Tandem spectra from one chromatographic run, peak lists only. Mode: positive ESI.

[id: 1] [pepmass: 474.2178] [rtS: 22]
132.1015  1.00,
86.0977  0.36,
145.0497  0.19,
132.0749  0.11,
163.0602  0.09,
85.0287  0.08,
133.1029  0.07,
127.0372  0.05

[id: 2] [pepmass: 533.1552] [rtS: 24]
362.0959  1.00,
353.0914  0.33,
272.0665  0.30,
191.0377  0.28,
200.0423  0.19,
281.0697  0.18,
263.0591  0.14,
321.0468  0.14,
182.0340  0.12,
344.0847  0.11,
279.0385  0.10,
261.0294  0.07,
363.0989  0.06,
242.0527  0.05

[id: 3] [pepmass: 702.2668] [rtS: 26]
362.0957  1.00,
163.0596  0.51,
325.1126  0.22,
145.0490  0.20,
365.1049  0.13,
353.0898  0.12,
272.0644  0.09,
343.1235  0.07,
281.0683  0.07,
363.0961  0.05

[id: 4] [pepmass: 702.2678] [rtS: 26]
362.0963  1.00,
163.0597  0.47,
353.0916  0.20,
325.1134  0.18,
365.1052  0.16,
145.0493  0.16,
272.0659  0.10,
281.0724  0.06,
263.0600  0.06,
363.0979  0.06,
343.1226  0.04

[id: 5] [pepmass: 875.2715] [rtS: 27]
362.0970  1.00,
533.1532  0.12,
363.0968  0.10,
533.6539  0.06,
353.0899  0.05

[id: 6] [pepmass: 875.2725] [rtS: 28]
362.0966  1.00,
533.1541  0.11,
363.1005  0.08,
533.6531  0.07,
353.0874  0.05

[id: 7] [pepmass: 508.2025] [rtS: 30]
120.0808  1.00,
166.0861  0.67,
365.1070  0.14,
149.0581  0.09,
121.0845  0.09,
279.0379  0.05,
131.0464  0.05

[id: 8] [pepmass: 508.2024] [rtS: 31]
120.0802  1.00,
166.0859  0.69,
365.1052  0.24,
121.0849  0.11,
167.0891  0.09,
191.0411  0.06,
279.0370  0.04,
149.0572  0.04

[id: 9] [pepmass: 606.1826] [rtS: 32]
362.0973  1.00,
435.1238  0.67,
353.0913  0.42,
264.0691  0.35,
263.0596  0.32,
191.0394  0.22,
281.0687  0.22,
182.0341  0.21,
436.1285  0.17,
365.1038  0.17,
218.0938  0.16,
272.0605  0.14,
363.0903  0.13,
255.0582  0.11

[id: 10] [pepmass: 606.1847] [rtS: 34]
362.0970  1.00,
435.1247  0.45,
353.0930  0.40,
200.0419  0.27,
344.0880  0.25,
263.0606  0.24,
264.0666  0.20,
365.1056  0.16,
272.0627  0.15,
218.0902  0.12,
191.0396  0.12,
363.1063  0.12,
483.0928  0.11,
281.0795  0.11

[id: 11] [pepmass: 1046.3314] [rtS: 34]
362.0972  1.00,
533.1545  0.39,
533.6555  0.24,
365.1062  0.19,
363.0985  0.09,
163.0595  0.08,
534.1660  0.06,
343.1248  0.05,
364.0954  0.04,
325.1142  0.04

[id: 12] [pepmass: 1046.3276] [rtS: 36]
362.0983  1.00,
533.1534  0.54,
365.1075  0.21,
533.6569  0.15,
363.1009  0.10,
534.1534  0.07,
364.0943  0.06,
325.1134  0.06

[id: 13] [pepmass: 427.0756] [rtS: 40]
279.0388  1.00,
261.0272  0.63,
189.0075  0.22,
201.0063  0.16,
227.0013  0.16,
203.0230  0.15,
219.0155  0.14,
237.0280  0.12,
158.9962  0.10,
170.9966  0.10,
185.0129  0.09,
262.0317  0.09,
151.0211  0.08,
321.0459  0.08

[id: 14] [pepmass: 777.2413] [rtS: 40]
435.1265  1.00,
362.0962  0.42,
433.0199  0.41,
397.0434  0.21,
435.0226  0.20,
365.1041  0.19,
345.0967  0.18,
277.0051  0.17,
436.1320  0.15,
264.0691  0.14,
272.0575  0.11,
288.9982  0.11,
277.9979  0.11,
337.0179  0.09

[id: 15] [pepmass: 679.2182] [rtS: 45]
365.1042  1.00,
366.1104  0.24,
337.0965  0.21,
380.9853  0.11,
622.0209  0.10,
264.0675  0.10,
218.0509  0.10,
163.0641  0.09,
451.0659  0.08,
371.0255  0.08,
176.9886  0.08,
203.1043  0.08,
363.9610  0.08,
313.0783  0.08

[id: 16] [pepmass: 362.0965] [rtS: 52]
85.0296  1.00,
242.0620  0.95,
305.0845  0.93,
170.9985  0.66,
170.0296  0.59,
182.0290  0.56,
145.0501  0.55,
143.0056  0.51,
125.9962  0.51,
191.0334  0.48,
199.9712  0.44,
158.0193  0.42,
131.0068  0.42,
130.0066  0.41

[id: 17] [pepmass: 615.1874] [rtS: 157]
337.1045  1.00,
301.0726  0.18,
338.1066  0.14,
371.0701  0.04,
279.0935  0.04,
528.0402  0.04

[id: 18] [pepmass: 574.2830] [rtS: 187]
156.0759  1.00,
110.0717  0.64,
371.2264  0.60,
183.1470  0.38,
468.2854  0.36,
237.1314  0.30,
181.1299  0.26,
185.0924  0.25,
240.1331  0.25,
153.1017  0.25,
352.1618  0.24,
353.2187  0.21,
423.2008  0.20,
157.0790  0.19

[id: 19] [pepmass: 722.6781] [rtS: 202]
371.2289  1.00,
116.0702  0.86,
240.1335  0.57,
110.0719  0.44,
668.3940  0.42,
211.1432  0.40,
183.1487  0.38,
353.2165  0.34,
298.1770  0.32,
370.1710  0.30,
581.3614  0.28,
201.1050  0.27,
185.0900  0.26,
129.1007  0.26

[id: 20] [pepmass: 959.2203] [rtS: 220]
286.1762  1.00,
211.1449  0.30,
183.1468  0.17,
287.1794  0.09,
365.1159  0.06,
858.3917  0.06,
729.3472  0.06,
86.0975  0.06,
887.9277  0.05,
337.1016  0.05,
297.6792  0.05,
627.5090  0.05,
197.1285  0.05,
502.9976  0.05

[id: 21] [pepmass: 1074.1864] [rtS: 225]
286.1762  1.00,
211.1434  0.20,
183.1474  0.17,
287.1788  0.14,
184.1506  0.07,
775.0023  0.06,
189.1206  0.06,
979.1385  0.06,
939.7645  0.05,
244.0864  0.05,
940.4315  0.04,
204.0886  0.04,
979.4965  0.04

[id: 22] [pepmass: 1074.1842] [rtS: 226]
286.1781  1.00,
211.1424  0.29,
183.1491  0.13,
287.1780  0.12,
244.0943  0.09,
204.0858  0.08,
521.9391  0.08,
868.3983  0.08,
366.1410  0.07,
627.8740  0.07,
386.3673  0.07,
896.3939  0.07,
568.9717  0.07,
569.3021  0.07

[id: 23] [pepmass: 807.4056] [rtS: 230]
286.1747  1.00,
183.1488  0.18,
159.1127  0.16,
287.1823  0.15,
211.1443  0.13,
302.1400  0.07,
533.2195  0.06,
400.1819  0.05,
668.2665  0.05,
803.6807  0.04,
304.1151  0.04

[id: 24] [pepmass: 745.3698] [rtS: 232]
286.1747  1.00,
211.1436  0.59,
183.1459  0.40,
287.1804  0.24,
242.0786  0.17,
184.1512  0.14,
212.1480  0.14,
347.1161  0.13,
724.8096  0.11,
715.8058  0.10,
214.0830  0.09,
355.0401  0.09,
189.1234  0.09,
311.0956  0.09

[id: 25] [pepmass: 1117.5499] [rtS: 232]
286.1765  1.00,
1117.5482  0.25,
974.4661  0.22,
211.1420  0.18,
333.0596  0.12,
974.9672  0.12,
915.9270  0.11,
183.1523  0.11,
975.4740  0.10,
868.3967  0.09,
287.1866  0.09,
189.1222  0.08,
212.1483  0.08,
850.3876  0.06

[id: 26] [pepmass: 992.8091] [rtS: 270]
197.1287  1.00,
862.4784  0.97,
211.1424  0.95,
169.1335  0.94,
572.3267  0.93,
426.2330  0.85,
230.1143  0.81,
325.1886  0.71,
608.3776  0.69,
603.3440  0.65,
252.1097  0.64,
729.4017  0.61,
721.4608  0.59,
136.0745  0.59

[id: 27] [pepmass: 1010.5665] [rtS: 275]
169.1331  1.00,
197.1273  0.85,
325.1861  0.68,
396.2240  0.65,
205.1188  0.60,
426.2336  0.53,
280.1639  0.50,
729.4017  0.47,
183.1488  0.44,
509.3068  0.42,
862.4830  0.42,
572.3267  0.41,
298.1741  0.35,
448.2297  0.35

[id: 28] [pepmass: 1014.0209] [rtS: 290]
226.1194  1.00,
183.1479  0.47,
354.1775  0.43,
624.3690  0.39,
355.2324  0.34,
323.1713  0.32,
511.2849  0.31,
211.1446  0.28,
327.1657  0.28,
453.2462  0.23,
436.2515  0.23,
339.2009  0.22,
598.3000  0.19,
952.5429  0.19

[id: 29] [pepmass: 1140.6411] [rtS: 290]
226.1173  1.00,
511.2855  0.43,
183.1484  0.35,
1051.5991  0.33,
624.3706  0.30,
436.2535  0.29,
354.1757  0.24,
355.2308  0.24,
327.1646  0.24,
323.1721  0.22,
440.2508  0.21,
572.3297  0.20,
696.4105  0.18,
198.1225  0.18

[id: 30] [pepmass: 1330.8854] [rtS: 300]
226.1168  1.00,
211.1398  0.55,
183.1454  0.50,
436.2553  0.47,
410.2414  0.44,
367.2329  0.36,
268.1627  0.34,
198.1222  0.29,
217.1305  0.29,
168.0625  0.29,
340.1578  0.29,
624.3832  0.29,
578.2983  0.27,
566.3270  0.27

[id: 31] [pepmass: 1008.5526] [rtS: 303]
226.1184  1.00,
183.1479  0.53,
211.1441  0.46,
436.2559  0.32,
354.1752  0.23,
323.1713  0.19,
598.2969  0.18,
257.1224  0.18,
453.2448  0.17,
198.1229  0.17,
181.0958  0.15,
339.1994  0.15,
226.1572  0.14,
169.1328  0.14

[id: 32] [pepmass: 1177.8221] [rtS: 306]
226.1201  1.00,
341.1824  0.37,
436.2548  0.26,
211.1432  0.24,
1059.6251  0.24,
511.2807  0.22,
198.1262  0.19,
1173.8857  0.18,
323.1682  0.17,
640.8790  0.15,
136.0833  0.15,
183.1496  0.14,
507.2304  0.14,
260.1085  0.14

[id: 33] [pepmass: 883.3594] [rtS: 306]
226.1184  1.00,
183.1483  0.54,
211.1442  0.37,
217.1358  0.22,
169.0945  0.21,
198.1261  0.20,
110.0717  0.20,
240.0972  0.19,
341.1779  0.19,
511.2836  0.18,
129.1018  0.17,
243.1467  0.17,
624.3708  0.17,
115.0856  0.17

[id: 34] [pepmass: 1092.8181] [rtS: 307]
226.1166  1.00,
183.1486  0.79,
217.1320  0.40,
268.1649  0.37,
211.1459  0.34,
410.2402  0.27,
436.2494  0.27,
198.1265  0.27,
323.1735  0.23,
169.1319  0.23,
115.0887  0.22,
327.1707  0.21,
1060.6353  0.20,
624.3824  0.20

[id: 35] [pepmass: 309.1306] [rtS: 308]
309.1288  1.00,
130.9998  0.12,
237.1053  0.11,
218.8646  0.08,
145.0131  0.07,
200.8578  0.06,
107.0923  0.06,
124.0372  0.06,
155.8834  0.06,
152.9976  0.05,
213.1613  0.05,
144.9898  0.05,
227.0924  0.05,
238.1256  0.05

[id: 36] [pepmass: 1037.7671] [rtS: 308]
226.1177  1.00,
183.1487  0.38,
211.1440  0.38,
115.0869  0.35,
245.1259  0.27,
453.2393  0.18,
294.1799  0.18,
436.2607  0.18,
198.1241  0.17,
323.1686  0.17,
410.2376  0.16,
110.0733  0.16,
339.2026  0.16,
381.7085  0.15

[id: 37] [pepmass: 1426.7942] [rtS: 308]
226.1178  1.00,
436.2532  0.57,
183.1468  0.43,
470.2445  0.33,
624.3698  0.29,
511.2909  0.27,
1059.6215  0.24,
1190.4237  0.22,
211.1409  0.22,
1190.1614  0.21,
862.4875  0.19,
640.3682  0.18,
408.2607  0.17,
1407.9141  0.17

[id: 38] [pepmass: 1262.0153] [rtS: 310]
226.1176  1.00,
183.1469  0.77,
436.2546  0.68,
203.1225  0.57,
323.1724  0.52,
1059.6213  0.40,
198.1257  0.37,
339.2002  0.35,
231.1175  0.30,
197.1311  0.29,
624.3729  0.29,
598.3007  0.27,
511.2797  0.26,
115.0859  0.24

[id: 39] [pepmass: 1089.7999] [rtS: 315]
226.1183  1.00,
183.1497  0.63,
286.1406  0.57,
436.2607  0.52,
354.1721  0.42,
268.1266  0.42,
211.1421  0.40,
381.2126  0.38,
399.2250  0.33,
624.3700  0.30,
323.1706  0.27,
169.1330  0.24,
371.2312  0.23,
198.1247  0.23

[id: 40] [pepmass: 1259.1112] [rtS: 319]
226.1180  1.00,
183.1486  0.63,
268.1630  0.53,
436.2526  0.50,
211.1425  0.50,
410.2378  0.42,
227.1253  0.30,
197.1254  0.30,
453.2500  0.29,
367.2313  0.25,
911.5057  0.25,
323.1701  0.25,
207.1096  0.24,
282.1810  0.23

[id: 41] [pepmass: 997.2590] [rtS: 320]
226.1182  1.00,
211.1440  0.70,
183.1491  0.61,
453.2452  0.36,
367.2326  0.35,
624.3757  0.32,
436.2538  0.28,
323.1681  0.28,
354.1768  0.26,
169.1326  0.24,
410.2412  0.23,
233.1255  0.22,
197.1261  0.21,
198.1224  0.21

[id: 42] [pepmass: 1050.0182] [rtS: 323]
226.1192  1.00,
183.1476  0.36,
436.2558  0.33,
354.1749  0.32,
211.1453  0.29,
198.1227  0.26,
453.2455  0.25,
566.3260  0.21,
268.1611  0.20,
309.1511  0.20,
572.3201  0.19,
325.1853  0.19,
578.3176  0.18,
169.1352  0.18

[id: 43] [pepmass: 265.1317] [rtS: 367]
265.1321  1.00,
247.1207  0.63,
229.1096  0.25,
211.0981  0.15,
230.1145  0.04

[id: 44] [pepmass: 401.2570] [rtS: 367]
265.1315  1.00,
247.1217  0.49,
211.0993  0.16,
229.1098  0.14,
283.1424  0.11,
266.1341  0.08,
248.1235  0.07,
249.1553  0.06

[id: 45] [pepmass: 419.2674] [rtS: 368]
265.1317  1.00,
247.1214  0.60,
211.1003  0.21,
229.1096  0.18,
266.1357  0.15,
283.1400  0.12,
419.2719  0.06

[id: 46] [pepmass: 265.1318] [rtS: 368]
265.1315  1.00,
247.1218  0.64,
229.1072  0.27,
211.1024  0.27,
248.1203  0.05,
143.0037  0.03,
249.1237  0.03,
132.9339  0.03

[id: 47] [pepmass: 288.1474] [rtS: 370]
265.1327  1.00,
247.1197  0.56,
211.1021  0.24,
242.2459  0.12,
229.1108  0.11,
248.1291  0.10,
97.0671  0.09,
267.1357  0.09,
201.0510  0.08,
139.0034  0.07,
163.9979  0.07,
169.0876  0.07,
196.9538  0.06,
205.0065  0.06

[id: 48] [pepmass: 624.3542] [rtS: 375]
622.0295  1.00,
540.0035  0.12,
477.9912  0.05,
558.0167  0.04

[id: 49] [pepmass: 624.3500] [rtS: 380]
622.0281  1.00,
540.0044  0.14,
337.2740  0.05,
477.9892  0.05,
558.0153  0.05,
393.9720  0.04

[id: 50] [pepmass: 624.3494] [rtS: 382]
622.0281  1.00,
540.0067  0.12,
477.9885  0.05,
558.0163  0.04

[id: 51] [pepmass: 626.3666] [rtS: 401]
623.0349  1.00,
339.2893  0.78,
624.0370  0.27,
572.3365  0.26,
234.0492  0.25,
340.2908  0.23,
154.0859  0.16,
541.0086  0.15,
172.0963  0.15,
554.3196  0.14,
136.0771  0.11,
308.0871  0.07,
341.2940  0.06,
622.0281  0.06

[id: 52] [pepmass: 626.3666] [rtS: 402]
623.0353  1.00,
339.2894  0.39,
624.0391  0.25,
154.0889  0.12,
622.0240  0.09,
541.0053  0.09,
234.0601  0.08,
572.3271  0.07,
456.9958  0.07,
559.0148  0.07,
340.2939  0.07,
172.0956  0.05,
477.9973  0.05,
413.9770  0.05

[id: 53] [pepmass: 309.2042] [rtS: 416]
275.1514  1.00,
257.1401  0.23,
219.1703  0.18,
239.1339  0.15,
293.1591  0.10,
276.1548  0.08,
294.1610  0.07,
219.8666  0.07,
118.9415  0.07,
271.1336  0.07,
177.0558  0.06,
97.0395  0.06,
186.2138  0.06,
258.9840  0.06

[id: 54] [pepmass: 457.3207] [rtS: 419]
275.1524  1.00,
293.1617  0.40,
257.1426  0.22,
239.1306  0.15,
276.1560  0.13,
294.1667  0.10,
311.1735  0.06,
277.1854  0.06,
258.1453  0.06

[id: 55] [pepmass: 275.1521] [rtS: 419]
275.1525  1.00,
257.1430  0.19,
239.1291  0.19,
240.1373  0.05,
258.1441  0.04,
111.0635  0.02,
102.9755  0.02,
255.0426  0.02,
149.0129  0.02,
130.9996  0.02,
184.8862  0.02,
241.1228  0.02,
209.0629  0.02,
261.1285  0.01

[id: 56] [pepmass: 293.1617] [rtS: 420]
275.1531  1.00,
293.1631  0.43,
257.1427  0.33,
239.1313  0.13,
276.1570  0.07,
240.1276  0.05

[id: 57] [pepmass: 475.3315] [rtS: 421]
275.1523  1.00,
293.1623  0.49,
257.1449  0.28,
239.1331  0.14,
276.1606  0.08,
311.1705  0.06,
295.1843  0.06,
475.3373  0.04,
258.1483  0.04

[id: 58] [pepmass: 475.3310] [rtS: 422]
275.1528  1.00,
293.1627  0.38,
257.1444  0.28,
276.1554  0.13,
239.1322  0.11,
294.1656  0.09,
258.1433  0.06,
275.1936  0.06

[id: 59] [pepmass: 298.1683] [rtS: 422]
275.1526  1.00,
257.1421  0.26,
239.1304  0.17,
293.1620  0.12,
276.1569  0.11,
277.1812  0.10,
240.1362  0.09,
294.1634  0.07,
117.0759  0.06,
230.8792  0.04

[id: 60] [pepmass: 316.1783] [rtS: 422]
275.1524  1.00,
257.1416  0.44,
293.1645  0.42,
239.1316  0.28,
276.1562  0.18,
311.1727  0.07,
105.0316  0.06,
97.0655  0.06,
149.0569  0.06,
163.0280  0.05,
292.1253  0.05,
240.1350  0.04,
202.8045  0.04,
179.0520  0.04

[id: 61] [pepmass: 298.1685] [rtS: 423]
275.1530  1.00,
293.1632  0.48,
257.1408  0.41,
239.1320  0.22,
121.1006  0.12,
221.1876  0.11,
258.1492  0.10,
294.1643  0.09,
176.1528  0.08,
210.9345  0.07,
240.1382  0.07,
243.1318  0.06,
259.1455  0.06,
245.1090  0.06

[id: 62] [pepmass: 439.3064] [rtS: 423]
275.1519  1.00,
293.1614  0.40,
257.1426  0.28,
276.1565  0.13,
239.1373  0.12,
258.1572  0.05,
294.8846  0.05,
371.1737  0.05,
382.9136  0.05,
219.1722  0.05,
101.0617  0.04,
185.9976  0.04,
257.3125  0.04,
269.2948  0.04

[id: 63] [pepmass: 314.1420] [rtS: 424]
275.1528  1.00,
293.1626  0.28,
257.1447  0.26,
276.1551  0.13,
239.1307  0.12,
149.0586  0.10,
105.0337  0.07,
277.1673  0.06,
240.1405  0.06,
245.1588  0.06,
311.1764  0.06,
291.1325  0.06,
106.0385  0.05,
174.9904  0.04

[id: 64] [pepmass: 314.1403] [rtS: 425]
275.1516  1.00,
293.1607  0.57,
239.1301  0.32,
276.1545  0.19,
149.0583  0.17,
257.1361  0.15,
150.9735  0.08,
259.1426  0.07,
105.0316  0.07,
294.1740  0.07,
131.9773  0.07,
196.0809  0.07,
253.0804  0.06,
178.9782  0.06

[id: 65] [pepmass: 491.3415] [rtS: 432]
301.1688  1.00,
283.1576  0.48,
342.1591  0.13,
265.1435  0.13,
303.1836  0.10,
329.2470  0.08,
316.9837  0.08,
436.1733  0.07,
351.9645  0.07,
189.0324  0.07,
412.8934  0.07,
401.2166  0.06,
148.9743  0.06,
250.9912  0.06

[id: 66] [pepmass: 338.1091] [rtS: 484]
319.1939  1.00,
189.0039  0.95,
174.9880  0.82,
170.9957  0.64,
203.0160  0.58,
142.9965  0.57,
153.0224  0.42,
140.9837  0.41,
183.0273  0.39,
185.0089  0.38,
176.9848  0.32,
132.9974  0.32,
157.0159  0.31,
167.0027  0.31

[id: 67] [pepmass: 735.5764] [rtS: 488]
379.2809  1.00,
184.0735  0.36,
380.2844  0.23,
185.0743  0.06

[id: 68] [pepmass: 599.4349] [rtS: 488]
337.2063  1.00,
338.2108  0.22,
355.2141  0.19,
319.1952  0.12,
352.9746  0.06,
339.2314  0.05,
320.2032  0.04

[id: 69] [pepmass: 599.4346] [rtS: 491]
337.2039  1.00,
338.2064  0.29,
355.2189  0.25,
319.1930  0.24,
320.2001  0.08,
356.2104  0.04,
360.2214  0.04

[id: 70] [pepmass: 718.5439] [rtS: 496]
184.0740  1.00,
577.5177  0.79,
578.5201  0.38,
579.5356  0.13,
239.2411  0.12,
282.2827  0.12,
95.0882  0.10,
309.9979  0.07,
144.9974  0.07,
395.3002  0.07,
472.7934  0.07,
438.8013  0.07,
332.1673  0.07,
203.9754  0.06

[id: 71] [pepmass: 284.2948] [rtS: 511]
284.2971  1.00,
228.8973  0.18,
91.0552  0.14,
238.8825  0.14,
102.0900  0.14,
195.1694  0.09,
170.1696  0.09,
107.0855  0.09,
101.0816  0.08,
91.0788  0.08,
247.2405  0.08,
149.1348  0.08,
177.1692  0.08,
261.8997  0.08

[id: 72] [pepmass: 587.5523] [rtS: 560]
587.5451  1.00,
558.0316  0.11,
293.9670  0.04,
474.4619  0.04,
487.6830  0.04,
287.1536  0.04,
442.0723  0.04,
115.0743  0.04,
117.9619  0.04,
241.9720  0.04,
585.5306  0.04,
288.0346  0.04

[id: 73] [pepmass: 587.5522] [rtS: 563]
587.5522  1.00,
558.0197  0.14,
184.0702  0.07,
348.8759  0.07,
477.0086  0.06,
413.1921  0.06,
555.3401  0.05,
220.1935  0.05,
330.2492  0.04

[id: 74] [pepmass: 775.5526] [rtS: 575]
184.0740  1.00,
387.2879  0.30,
117.0931  0.20,
447.2938  0.14,
632.5667  0.14,
563.3801  0.13,
505.3337  0.13,
389.2497  0.12,
385.2794  0.11,
185.0763  0.10,
313.1892  0.10,
564.3640  0.09,
561.3690  0.08,
637.5641  0.08

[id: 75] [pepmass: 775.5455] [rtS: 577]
184.0712  1.00,
563.3823  0.23,
387.2839  0.21,
117.0924  0.21,
447.2959  0.19,
313.2028  0.18,
631.5661  0.17,
175.1320  0.16,
564.3809  0.15,
679.4554  0.15,
389.2513  0.14,
448.3023  0.14,
215.1600  0.14,
561.3550  0.14

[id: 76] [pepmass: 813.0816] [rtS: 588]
184.0745  1.00,
505.3441  0.19,
175.1332  0.18,
679.4479  0.12,
234.1784  0.11,
621.4284  0.10,
371.2379  0.10,
389.2599  0.09,
795.5406  0.09,
291.2156  0.09,
737.5053  0.08,
603.4445  0.07,
117.0934  0.07,
264.1773  0.07

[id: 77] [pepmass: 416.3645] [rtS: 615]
151.0746  1.00,
416.3672  0.31,
191.1050  0.22,
150.0672  0.17,
152.0813  0.10,
177.0906  0.10,
164.0785  0.05

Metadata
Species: Homo sapiens
MS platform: maXis
Study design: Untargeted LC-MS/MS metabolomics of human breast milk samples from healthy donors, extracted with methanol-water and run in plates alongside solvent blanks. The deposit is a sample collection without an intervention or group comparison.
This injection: method: positive ESI, C18 RP-UPLC, maXis Impact, 10 uL injection; extract: methanol-water (4:1); material: breast milk; clinical group: healthy
Repository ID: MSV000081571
